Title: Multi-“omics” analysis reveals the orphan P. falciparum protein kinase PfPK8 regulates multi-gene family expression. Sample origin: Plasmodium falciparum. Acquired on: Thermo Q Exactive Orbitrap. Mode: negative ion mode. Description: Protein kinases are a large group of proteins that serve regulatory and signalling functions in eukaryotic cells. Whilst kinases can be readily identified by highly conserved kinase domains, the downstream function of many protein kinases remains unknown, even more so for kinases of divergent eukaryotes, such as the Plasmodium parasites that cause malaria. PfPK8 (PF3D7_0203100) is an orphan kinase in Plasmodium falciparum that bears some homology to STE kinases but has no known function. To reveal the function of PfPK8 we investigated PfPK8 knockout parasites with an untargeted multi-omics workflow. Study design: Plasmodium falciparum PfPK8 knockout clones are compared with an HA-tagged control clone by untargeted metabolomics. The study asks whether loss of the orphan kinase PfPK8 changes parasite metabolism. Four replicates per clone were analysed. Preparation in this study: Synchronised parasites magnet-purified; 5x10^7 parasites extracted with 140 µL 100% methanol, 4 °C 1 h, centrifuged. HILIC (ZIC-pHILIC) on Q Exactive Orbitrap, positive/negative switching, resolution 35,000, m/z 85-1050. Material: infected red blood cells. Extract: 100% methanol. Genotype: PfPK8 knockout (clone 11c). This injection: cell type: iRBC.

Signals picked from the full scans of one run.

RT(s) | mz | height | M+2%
741 | 197.808 | 6.5e5 | -
741 | 195.811 | 5.0e5 | -
744 | 179.056 | 3.2e6 | 1
744 | 714.477 | 1.4e6 | -
744 | 371.219 | 8.2e5 | -
744 | 261.137 | 4.9e5 | -
744 | 94.925 | 4.8e5 | -
745 | 245.043 | 4.5e6 | 1
745 | 171.078 | 5.1e5 | -
747 | 713.474 | 3.1e6 | -
748 | 116.072 | 3.3e6 | -
748 | 217.048 | 1.1e6 | -
748 | 232.094 | 1.1e6 | -
748 | 253.086 | 1.0e6 | 4
748 | 385.234 | 7.4e5 | -
748 | 302.136 | 6.2e5 | -
749 | 94.925 | 6.9e5 | -
749 | 96.963 | 5.8e5 | -
752 | 197.808 | 8.2e6 | -
752 | 195.811 | 6.6e6 | -
753 | 246.058 | 9.6e5 | -
754 | 94.925 | 7.5e5 | -
754 | 109.004 | 5.6e5 | -
755 | 330.061 | 1.1e6 | -
756 | 92.928 | 9.8e5 | -
756 | 145.062 | 6.4e5 | -
757 | 96.970 | 2.1e7 | -
757 | 98.967 | 8.5e6 | -
762 | 114.056 | 7.7e5 | -
763 | 321.049 | 2.4e6 | 2
763 | 346.056 | 8.8e5 | -
763 | 94.925 | 6.8e5 | -
763 | 112.977 | 6.8e5 | -
763 | 229.083 | 6.5e5 | -
763 | 113.989 | 6.2e5 | -
763 | 96.963 | 5.9e5 | -
763 | 197.808 | 5.1e5 | -
764 | 112.994 | 5.2e5 | -
766 | 112.986 | 2.7e7 | -
768 | 325.115 | 6.9e6 | 2
768 | 216.043 | 5.5e5 | -
769 | 488.309 | 1.1e6 | -
769 | 275.088 | 1.0e6 | -
769 | 176.056 | 6.1e5 | -
770 | 376.136 | 4.4e6 | 3
770 | 715.472 | 1.4e6 | -
770 | 245.078 | 1.1e6 | -
770 | 326.065 | 4.7e5 | -
773 | 487.305 | 4.2e6 | -
773 | 489.303 | 1.4e6 | 5
773 | 174.986 | 1.2e6 | -
775 | 112.977 | 5.4e5 | -
776 | 180.067 | 3.7e6 | 1
779 | 175.072 | 9.5e5 | -
779 | 197.808 | 6.7e5 | -
779 | 195.811 | 5.5e5 | -
785 | 318.076 | 6.2e5 | 5
786 | 166.054 | 7.2e5 | -
787 | 228.099 | 2.7e6 | -
789 | 677.497 | 5.9e5 | -
789 | 513.329 | 5.0e5 | -
790 | 195.051 | 5.4e5 | -
795 | 451.329 | 1.1e6 | -
795 | 165.040 | 5.9e5 | -
798 | 514.326 | 6.2e5 | 7
803 | 231.099 | 2.2e6 | 2
804 | 109.004 | 5.1e5 | -
806 | 211.084 | 5.0e5 | -
812 | 653.140 | 1.0e6 | 9
812 | 245.078 | 8.0e5 | -
813 | 368.038 | 8.7e5 | -
814 | 346.056 | 1.9e7 | 2
814 | 693.119 | 1.6e6 | 7
815 | 383.114 | 2.6e6 | 5
815 | 730.177 | 5.1e5 | 9
819 | 275.089 | 2.3e6 | 2
824 | 195.051 | 1.1e7 | 2
825 | 246.062 | 2.2e6 | 2
825 | 244.167 | 1.3e6 | -
828 | 231.062 | 1.4e6 | 2
832 | 249.055 | 1.2e6 | 4
834 | 809.155 | 4.9e5 | 10
835 | 261.073 | 1.3e7 | 2
838 | 301.053 | 1.4e6 | 9
838 | 993.657 | 7.1e5 | -
840 | 662.102 | 3.5e7 | 7
841 | 540.053 | 8.7e6 | 4
841 | 150.023 | 1.4e6 | -
842 | 969.186 | 3.4e6 | 18
844 | 488.236 | 9.4e5 | -
845 | 306.076 | 1.3e8 | 4
845 | 152.535 | 4.5e6 | -
845 | 272.089 | 2.6e6 | -
847 | 613.160 | 5.0e6 | 14
847 | 306.105 | 7.4e5 | -
852 | 459.257 | 5.1e5 | -
854 | 471.105 | 3.3e6 | 3
854 | 412.031 | 1.4e6 | 3
855 | 382.100 | 8.7e5 | -
855 | 328.059 | 6.8e5 | -
